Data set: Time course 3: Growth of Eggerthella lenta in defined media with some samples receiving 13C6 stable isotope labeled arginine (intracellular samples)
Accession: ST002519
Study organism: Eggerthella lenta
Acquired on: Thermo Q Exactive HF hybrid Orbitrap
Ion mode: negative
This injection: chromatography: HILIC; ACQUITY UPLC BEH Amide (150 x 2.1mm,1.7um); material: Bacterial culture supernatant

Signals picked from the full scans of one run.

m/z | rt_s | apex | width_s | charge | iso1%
117.043 | 151 | 9.8e3 | 146 | - | -
200.093 | 151 | 9.4e3 | 6 | - | -
128.062 | 151 | 8.6e3 | 46 | - | -
156.030 | 151 | 8.4e3 | 11 | - | -
511.793 | 151 | 8.2e3 | 10 | - | -
230.941 | 151 | 7.4e3 | 5 | - | -
333.839 | 152 | 1.8e4 | 26 | - | -
128.072 | 152 | 1.4e4 | 24 | - | -
404.847 | 152 | 1.1e4 | 38 | - | -
288.912 | 152 | 1.0e4 | 8 | - | -
335.836 | 152 | 1.0e4 | 44 | - | -
113.024 | 152 | 9.7e3 | 8 | - | -
110.934 | 152 | 9.6e3 | 6 | - | -
316.833 | 152 | 9.2e3 | 31 | - | -
339.200 | 152 | 9.0e3 | 8 | - | -
127.015 | 152 | 8.8e3 | 7 | - | -
189.946 | 152 | 8.6e3 | 4 | - | -
144.920 | 152 | 8.2e3 | 12 | - | -
135.011 | 152 | 5.8e4 | 31 | - | -
115.943 | 152 | 1.4e4 | 53 | - | -
65.015 | 152 | 1.1e4 | 42 | - | -
201.906 | 152 | 1.1e4 | 8 | - | -
177.913 | 152 | 7.8e3 | 14 | - | -
164.035 | 153 | 1.1e4 | 18 | - | -
219.863 | 153 | 1.0e4 | 12 | - | -
213.073 | 153 | 1.0e4 | 15 | - | -
251.059 | 153 | 9.8e3 | 3 | - | -
171.066 | 153 | 9.4e3 | 9 | - | -
338.841 | 153 | 8.8e3 | 16 | - | -
309.047 | 153 | 8.6e3 | 5 | - | -
274.859 | 153 | 7.3e3 | 9 | - | -
98.949 | 154 | 6.1e4 | 154 | - | -
253.093 | 154 | 2.6e4 | 8 | - | -
131.091 | 154 | 1.4e4 | 21 | - | -
121.004 | 154 | 1.0e4 | 7 | - | -
195.895 | 154 | 8.1e3 | 9 | - | -
171.832 | 154 | 7.5e3 | 9 | - | -
150.916 | 154 | 1.2e4 | 17 | - | -
235.908 | 154 | 1.2e4 | 10 | - | -
494.790 | 154 | 9.8e3 | 8 | - | -
178.904 | 154 | 7.4e3 | 20 | - | -
190.883 | 155 | 2.5e4 | 11 | - | -
112.965 | 155 | 2.4e4 | 18 | - | -
256.822 | 155 | 1.8e4 | 28 | - | -
100.953 | 155 | 1.7e4 | 6 | - | -
187.098 | 155 | 1.2e4 | 31 | - | -
238.858 | 155 | 1.2e4 | 34 | - | -
390.838 | 155 | 1.1e4 | 29 | - | -
135.971 | 155 | 1.1e4 | 7 | - | -
119.017 | 155 | 1.0e4 | 17 | - | -
379.866 | 155 | 1.0e4 | 25 | - | -
319.889 | 155 | 9.6e3 | 6 | - | -
306.859 | 155 | 9.3e3 | 5 | - | -
118.005 | 155 | 9.2e3 | 5 | - | -
143.054 | 156 | 1.1e4 | 41 | - | -
304.862 | 156 | 1.1e4 | 29 | - | -
61.980 | 157 | 3.4e4 | 8 | - | -
408.824 | 157 | 2.1e4 | 30 | - | -
133.012 | 158 | 5.1e4 | 4 | - | -
134.014 | 158 | 3.1e4 | 6 | - | -
132.015 | 158 | 2.4e4 | 4 | - | -
178.051 | 160 | 1.2e4 | 73 | - | -
236.901 | 160 | 8.2e3 | 11 | - | -
131.035 | 160 | 4.7e4 | 11 | - | -
273.882 | 160 | 1.3e4 | 42 | - | -
161.057 | 160 | 7.3e3 | 6 | - | -
190.918 | 161 | 1.7e4 | 10 | - | -
112.982 | 161 | 1.1e4 | 5 | - | -
210.060 | 161 | 9.9e3 | 7 | - | -
130.059 | 161 | 9.1e3 | 9 | - | -
91.008 | 161 | 8.3e3 | 3 | - | -
102.934 | 161 | 8.1e3 | 5 | - | -
91.000 | 162 | 1.9e4 | 14 | - | -
385.833 | 162 | 1.5e4 | 89 | - | -
117.925 | 162 | 9.0e3 | 27 | - | -
543.783 | 162 | 8.2e3 | 6 | - | -
307.846 | 162 | 7.2e3 | 11 | - | -
143.933 | 163 | 2.0e4 | 25 | - | -
184.993 | 163 | 9.5e3 | 22 | - | -
494.790 | 163 | 9.3e3 | 10 | - | -
220.873 | 163 | 8.9e3 | 12 | - | -
291.200 | 163 | 8.0e3 | 8 | - | -
101.941 | 163 | 9.7e3 | 22 | - | -
277.184 | 163 | 9.3e3 | 20 | - | -
172.958 | 163 | 9.2e3 | 6 | - | -
62.985 | 163 | 8.7e3 | 16 | - | -
116.037 | 163 | 7.2e3 | 11 | - | -
140.986 | 164 | 5.1e4 | 3 | - | -
138.988 | 164 | 3.2e4 | 26 | - | -
201.983 | 164 | 2.0e4 | 22 | - | -
150.026 | 164 | 1.1e4 | 22 | - | -
168.013 | 164 | 9.8e3 | 16 | - | -
115.021 | 164 | 9.5e3 | 22 | - | -
207.010 | 164 | 9.4e3 | 15 | - | -
214.081 | 164 | 9.3e3 | 16 | - | -
186.906 | 164 | 8.5e3 | 11 | - | -
222.914 | 164 | 7.6e3 | 4 | - | -
132.016 | 165 | 6.8e4 | 21 | - | -
107.013 | 165 | 3.0e4 | 25 | - | -
151.023 | 165 | 2.9e4 | 17 | - | -
114.990 | 165 | 1.3e4 | 12 | - | -
124.982 | 165 | 1.3e4 | 32 | - | -
262.856 | 165 | 1.2e4 | 32 | - | -
187.098 | 165 | 9.4e3 | 11 | - | -
179.015 | 166 | 3.1e4 | 20 | - | -
248.025 | 166 | 2.0e4 | 11 | - | -
131.019 | 166 | 1.0e4 | 23 | - | -
207.051 | 166 | 8.6e3 | 9 | - | -
237.916 | 166 | 7.6e3 | 10 | - | -
299.829 | 167 | 1.4e4 | 32 | - | -
241.914 | 167 | 1.2e4 | 13 | - | -
164.984 | 167 | 9.3e3 | 14 | - | -
112.988 | 167 | 3.2e4 | 5 | - | -
134.014 | 168 | 7.0e4 | 29 | - | -
61.010 | 168 | 6.0e4 | 26 | - | -
140.986 | 168 | 4.6e4 | 4 | - | -
61.979 | 168 | 4.3e4 | 11 | - | -
263.852 | 168 | 4.0e4 | 33 | 1 | 24
212.017 | 168 | 2.5e4 | 34 | - | -
247.005 | 168 | 2.5e4 | 20 | - | -
161.936 | 168 | 1.7e4 | 27 | - | -
195.011 | 168 | 1.4e4 | 23 | - | -
176.023 | 168 | 1.4e4 | 13 | - | -
161.007 | 168 | 1.3e4 | 20 | - | -
212.937 | 168 | 1.2e4 | 19 | - | -
339.200 | 168 | 9.8e3 | 10 | - | -
203.021 | 169 | 4.0e4 | 17 | - | -
159.009 | 169 | 3.1e4 | 15 | - | -
196.008 | 169 | 2.6e4 | 16 | - | -
158.012 | 169 | 2.2e4 | 16 | - | -
238.913 | 169 | 2.1e4 | 26 | - | -
177.019 | 169 | 1.9e4 | 14 | - | -
249.021 | 169 | 1.7e4 | 16 | - | -
152.001 | 169 | 1.6e4 | 23 | - | -
150.023 | 169 | 1.4e4 | 21 | - | -
131.014 | 169 | 1.3e4 | 17 | - | -
116.905 | 169 | 1.1e4 | 75 | - | -
150.002 | 169 | 9.9e3 | 39 | - | -
112.040 | 169 | 8.8e3 | 7 | - | -
122.976 | 169 | 8.5e3 | 7 | - | -
187.813 | 169 | 7.8e3 | 12 | - | -
220.030 | 169 | 7.4e3 | 8 | - | -
106.017 | 169 | 1.4e4 | 32 | - | -
190.939 | 169 | 1.4e4 | 13 | - | -
219.010 | 169 | 1.3e4 | 13 | - | -
168.989 | 169 | 1.1e4 | 13 | - | -
221.026 | 169 | 9.5e3 | 8 | - | -
150.934 | 169 | 9.0e3 | 9 | - | -
101.981 | 169 | 8.8e3 | 6 | - | -
103.025 | 170 | 1.3e4 | 20 | - | -
151.020 | 170 | 1.2e4 | 23 | - | -
320.865 | 170 | 8.4e3 | 13 | - | -
370.853 | 170 | 7.5e3 | 8 | - | -
88.009 | 171 | 5.9e4 | 31 | - | -
140.986 | 171 | 4.8e4 | 4 | - | -
202.998 | 171 | 3.6e4 | 33 | - | -
112.963 | 171 | 3.2e4 | 11 | - | -
178.018 | 171 | 2.4e4 | 20 | - | -
117.000 | 171 | 2.4e4 | 18 | - | -
115.898 | 171 | 1.4e4 | 59 | - | -
60.014 | 171 | 1.3e4 | 29 | - | -
100.953 | 171 | 1.2e4 | 5 | - | -
246.009 | 171 | 1.1e4 | 22 | - | -
358.846 | 171 | 1.0e4 | 6 | - | -
213.917 | 171 | 8.7e3 | 6 | - | -
210.059 | 171 | 8.7e3 | 18 | - | -
163.006 | 171 | 7.8e3 | 7 | - | -
162.931 | 171 | 7.5e3 | 10 | - | -
113.009 | 172 | 3.1e4 | 12 | - | -
84.009 | 172 | 2.9e4 | 59 | - | -
62.985 | 172 | 8.7e3 | 8 | - | -
241.892 | 172 | 7.8e3 | 17 | - | -
117.022 | 172 | 7.7e3 | 5 | - | -
160.011 | 172 | 7.6e3 | 8 | - | -
159.939 | 174 | 3.1e4 | 26 | - | -
150.916 | 174 | 1.0e4 | 14 | - | -
178.904 | 174 | 9.9e3 | 15 | - | -
171.832 | 174 | 9.2e3 | 7 | - | -
511.793 | 174 | 8.8e3 | 13 | - | -
91.030 | 174 | 8.5e3 | 43 | - | -
309.047 | 174 | 8.0e3 | 5 | - | -
362.779 | 174 | 7.8e3 | 7 | - | -
172.958 | 174 | 7.2e3 | 3 | - | -
276.018 | 174 | 7.2e3 | 14 | - | -
100.953 | 175 | 1.6e4 | 7 | - | -
231.865 | 175 | 1.4e4 | 13 | - | -
112.981 | 176 | 1.5e4 | 20 | - | -
137.991 | 176 | 1.1e4 | 24 | - | -
118.005 | 176 | 1.0e4 | 14 | - | -
235.909 | 176 | 1.0e4 | 6 | - | -
177.913 | 176 | 9.5e3 | 8 | - | -
130.017 | 176 | 8.9e3 | 14 | - | -
202.002 | 176 | 7.9e3 | 5 | - | -
170.009 | 176 | 7.2e3 | 5 | - | -
190.883 | 177 | 1.6e4 | 3 | - | -
391.872 | 177 | 1.2e4 | 8 | - | -
146.945 | 177 | 1.1e4 | 8 | - | -
164.898 | 177 | 9.8e3 | 44 | - | -
186.864 | 177 | 8.2e3 | 23 | - | -
91.020 | 178 | 4.7e4 | 12 | - | -
61.997 | 178 | 3.8e4 | 8 | - | -
113.007 | 178 | 3.0e4 | 11 | - | -
115.923 | 178 | 1.3e4 | 7 | - | -
257.914 | 178 | 9.5e3 | 15 | - | -
301.826 | 179 | 1.6e4 | 34 | - | -
207.051 | 179 | 1.0e4 | 8 | - | -
486.767 | 179 | 1.0e4 | 8 | - | -
378.811 | 179 | 9.7e3 | 61 | - | -
168.990 | 179 | 9.6e3 | 11 | - | -
187.889 | 179 | 8.4e3 | 9 | - | -
407.826 | 179 | 7.6e3 | 5 | - | -
144.956 | 179 | 7.6e3 | 9 | - | -
140.986 | 179 | 5.8e4 | 12 | - | -
112.981 | 179 | 1.2e4 | 13 | - | -
101.024 | 179 | 1.1e4 | 59 | - | -
330.808 | 179 | 1.1e4 | 43 | - | -
263.920 | 179 | 8.9e3 | 7 | - | -
303.914 | 179 | 8.5e3 | 5 | - | -
118.927 | 180 | 1.7e4 | 4 | - | -
138.020 | 180 | 1.5e4 | 12 | - | -
484.791 | 180 | 1.1e4 | 5 | - | -
65.015 | 180 | 1.1e4 | 5 | - | -
283.911 | 180 | 9.0e3 | 5 | - | -
113.024 | 180 | 7.8e3 | 8 | - | -
223.840 | 181 | 7.9e3 | 6 | - | -
112.040 | 182 | 9.2e3 | 36 | - | -
180.973 | 182 | 8.4e3 | 18 | - | -
155.897 | 182 | 8.1e3 | 14 | - | -
250.920 | 182 | 9.1e3 | 9 | - | -
136.040 | 183 | 8.0e3 | 11 | - | -
117.000 | 184 | 1.4e4 | 14 | - | -
231.866 | 185 | 1.7e4 | 29 | - | -
251.060 | 185 | 9.5e3 | 19 | - | -
128.009 | 185 | 9.1e3 | 55 | - | -
390.838 | 185 | 9.0e3 | 8 | - | -
357.881 | 185 | 8.7e3 | 11 | - | -
171.832 | 185 | 8.4e3 | 11 | - | -
143.054 | 185 | 7.5e3 | 11 | - | -
102.951 | 185 | 7.5e3 | 9 | - | -
96.970 | 185 | 7.4e3 | 15 | - | -
132.923 | 185 | 7.3e3 | 5 | - | -
112.987 | 186 | 3.4e4 | 13 | - | -
121.905 | 186 | 1.1e4 | 14 | - | -
212.937 | 186 | 1.0e4 | 8 | - | -
176.039 | 186 | 9.8e3 | 11 | - | -
339.200 | 186 | 9.3e3 | 5 | - | -
189.940 | 186 | 9.3e3 | 8 | - | -
82.972 | 186 | 7.8e3 | 9 | - | -
235.909 | 186 | 7.6e3 | 15 | - | -
257.914 | 187 | 1.2e4 | 52 | - | -
190.939 | 187 | 1.2e4 | 7 | - | -
297.827 | 187 | 8.7e3 | 17 | - | -
172.958 | 187 | 8.4e3 | 11 | - | -
338.830 | 187 | 7.7e3 | 15 | - | -
143.035 | 187 | 7.6e3 | 9 | - | -
159.066 | 187 | 7.4e3 | 12 | - | -
190.936 | 188 | 1.1e4 | 7 | - | -
110.025 | 188 | 9.3e3 | 56 | - | -
62.985 | 188 | 8.5e3 | 11 | - | -
213.074 | 188 | 8.3e3 | 8 | - | -
122.976 | 188 | 8.1e3 | 13 | - | -
146.927 | 188 | 8.0e3 | 5 | - | -
184.890 | 188 | 7.8e3 | 5 | - | -
112.965 | 188 | 2.3e4 | 17 | - | -
132.016 | 188 | 2.1e4 | 4 | - | -
190.979 | 188 | 2.1e4 | 15 | - | -
212.134 | 188 | 1.7e4 | 15 | - | -
231.999 | 188 | 1.6e4 | 14 | - | -
212.021 | 188 | 1.4e4 | 7 | - | -
207.051 | 188 | 9.2e3 | 19 | - | -
385.846 | 188 | 8.8e3 | 55 | - | -
241.914 | 189 | 1.6e4 | 40 | - | -
186.114 | 189 | 1.2e4 | 46 | - | -
220.873 | 189 | 8.8e3 | 13 | - | -
338.841 | 189 | 7.8e3 | 14 | - | -
150.916 | 189 | 7.7e3 | 12 | - | -
112.981 | 192 | 1.4e4 | 8 | - | -
178.904 | 192 | 9.6e3 | 18 | - | -
150.934 | 192 | 9.2e3 | 12 | - | -
219.863 | 192 | 8.2e3 | 5 | - | -
127.015 | 192 | 7.4e3 | 5 | - | -
334.864 | 192 | 1.0e4 | 12 | - | -
192.911 | 192 | 9.7e3 | 27 | - | -
104.928 | 192 | 9.5e3 | 10 | - | -
210.059 | 192 | 9.0e3 | 14 | - | -
185.093 | 192 | 8.2e3 | 10 | - | -
266.851 | 192 | 7.2e3 | 19 | - | -
101.941 | 193 | 9.7e3 | 16 | - | -
164.035 | 193 | 7.9e3 | 11 | - | -
291.200 | 193 | 7.1e3 | 7 | - | -
276.018 | 194 | 8.9e3 | 8 | - | -
186.906 | 194 | 8.8e3 | 9 | - | -
336.891 | 194 | 7.3e3 | 8 | - | -
100.953 | 195 | 1.4e4 | 8 | - | -
190.939 | 195 | 1.3e4 | 10 | - | -
164.898 | 195 | 1.2e4 | 37 | - | -
217.878 | 195 | 1.2e4 | 36 | - | -
306.859 | 196 | 8.4e3 | 8 | - | -
128.062 | 196 | 8.0e3 | 13 | - | -
146.972 | 197 | 1.8e4 | 42 | - | -
115.944 | 197 | 1.4e4 | 19 | - | -
339.201 | 197 | 8.9e3 | 7 | - | -
219.930 | 197 | 7.4e3 | 30 | - | -
242.176 | 198 | 9.2e3 | 12 | - | -
161.057 | 198 | 7.6e3 | 14 | - | -
112.981 | 198 | 1.4e4 | 8 | - | -
222.914 | 198 | 1.2e4 | 37 | - | -
231.864 | 198 | 1.1e4 | 4 | - | -
335.862 | 198 | 1.0e4 | 32 | - | -
184.915 | 198 | 1.0e4 | 24 | - | -
143.054 | 198 | 9.3e3 | 9 | - | -
92.026 | 198 | 8.8e3 | 11 | - | -
390.838 | 198 | 8.6e3 | 11 | - | -
140.986 | 199 | 6.0e4 | 26 | - | -
146.907 | 199 | 1.6e4 | 7 | - | -
100.953 | 199 | 1.4e4 | 6 | - | -
212.064 | 199 | 1.3e4 | 43 | - | -
143.952 | 199 | 1.1e4 | 29 | - | -
119.017 | 199 | 9.7e3 | 30 | - | -
118.005 | 199 | 9.2e3 | 18 | - | -
234.856 | 199 | 9.1e3 | 57 | - | -
362.780 | 199 | 8.5e3 | 11 | - | -
291.200 | 199 | 8.2e3 | 11 | - | -
144.891 | 199 | 7.3e3 | 17 | - | -
214.081 | 201 | 9.5e3 | 20 | - | -
171.043 | 201 | 2.1e4 | 6 | - | -
223.900 | 201 | 1.6e4 | 27 | - | -
404.847 | 201 | 1.1e4 | 33 | - | -
136.895 | 201 | 1.0e4 | 93 | - | -
102.934 | 201 | 7.6e3 | 5 | - | -
122.976 | 201 | 7.3e3 | 5 | - | -
100.041 | 201 | 7.2e3 | 11 | - | -
213.917 | 202 | 1.3e4 | 32 | - | -
136.040 | 202 | 8.6e3 | 5 | - | -
482.790 | 202 | 8.1e3 | 11 | - | -
189.946 | 203 | 7.9e3 | 8 | - | -
219.862 | 203 | 7.4e3 | 10 | - | -
192.911 | 204 | 1.1e4 | 11 | - | -
220.873 | 204 | 8.9e3 | 26 | - | -
65.015 | 204 | 7.2e3 | 17 | - | -
270.943 | 204 | 1.4e4 | 34 | - | -
319.828 | 204 | 1.4e4 | 39 | - | -
112.991 | 204 | 1.3e4 | 5 | - | -
190.938 | 204 | 1.2e4 | 5 | - | -
150.916 | 204 | 1.1e4 | 14 | - | -
226.824 | 204 | 1.0e4 | 22 | - | -
343.894 | 204 | 8.9e3 | 28 | - | -
347.873 | 204 | 8.6e3 | 4 | - | -
403.879 | 204 | 7.7e3 | 5 | - | -
193.070 | 204 | 7.4e3 | 9 | - | -
214.081 | 205 | 1.2e4 | 62 | - | -
277.184 | 205 | 1.0e4 | 35 | - | -
289.886 | 205 | 9.3e3 | 6 | - | -
142.944 | 205 | 9.2e3 | 31 | - | -
124.984 | 205 | 8.7e3 | 11 | - | -
339.200 | 205 | 8.7e3 | 18 | - | -
309.047 | 205 | 8.5e3 | 8 | - | -
90.989 | 206 | 3.0e4 | 10 | - | -
231.871 | 206 | 2.0e4 | 11 | - | -
112.965 | 206 | 1.7e4 | 12 | - | -
231.999 | 206 | 1.6e4 | 10 | - | -
387.844 | 206 | 1.2e4 | 23 | - | -
390.838 | 206 | 8.7e3 | 8 | - | -
356.172 | 206 | 7.8e3 | 21 | - | -
467.803 | 206 | 7.3e3 | 11 | - | -
234.935 | 206 | 7.3e3 | 6 | - | -
101.952 | 207 | 1.1e4 | 23 | - | -
384.846 | 207 | 1.2e4 | 24 | - | -
175.981 | 207 | 1.1e4 | 13 | - | -
93.046 | 207 | 1.0e4 | 7 | - | -
128.062 | 207 | 8.5e3 | 27 | - | -
189.853 | 207 | 8.0e3 | 9 | - | -
216.854 | 207 | 7.1e3 | 8 | - | -
212.021 | 208 | 2.1e4 | 12 | - | -
112.990 | 208 | 1.3e4 | 5 | - | -
185.950 | 208 | 1.1e4 | 7 | - | -
186.114 | 208 | 9.4e3 | 33 | - | -
177.913 | 210 | 7.3e3 | 7 | - | -
190.979 | 211 | 1.7e4 | 14 | - | -
115.923 | 211 | 1.5e4 | 8 | - | -
115.945 | 211 | 1.1e4 | 8 | - | -
146.908 | 211 | 8.9e3 | 9 | - | -
135.945 | 212 | 6.6e4 | 87 | - | -
137.941 | 212 | 2.6e4 | 99 | - | -
100.953 | 212 | 1.8e4 | 5 | - | -
214.824 | 212 | 1.1e4 | 17 | - | -
355.821 | 212 | 1.1e4 | 51 | - | -
101.941 | 212 | 1.0e4 | 12 | - | -
173.922 | 212 | 8.6e3 | 12 | - | -
291.200 | 212 | 8.5e3 | 17 | - | -
222.830 | 213 | 2.7e4 | 82 | - | -
289.886 | 213 | 8.4e3 | 5 | - | -
210.060 | 213 | 8.1e3 | 5 | - | -
164.035 | 213 | 7.6e3 | 11 | - | -
136.892 | 214 | 1.8e4 | 43 | - | -
118.005 | 214 | 1.1e4 | 30 | - | -
146.969 | 214 | 8.7e3 | 17 | - | -
161.057 | 214 | 8.3e3 | 3 | - | -
242.900 | 214 | 7.8e3 | 8 | - | -
190.878 | 214 | 1.6e4 | 9 | - | -
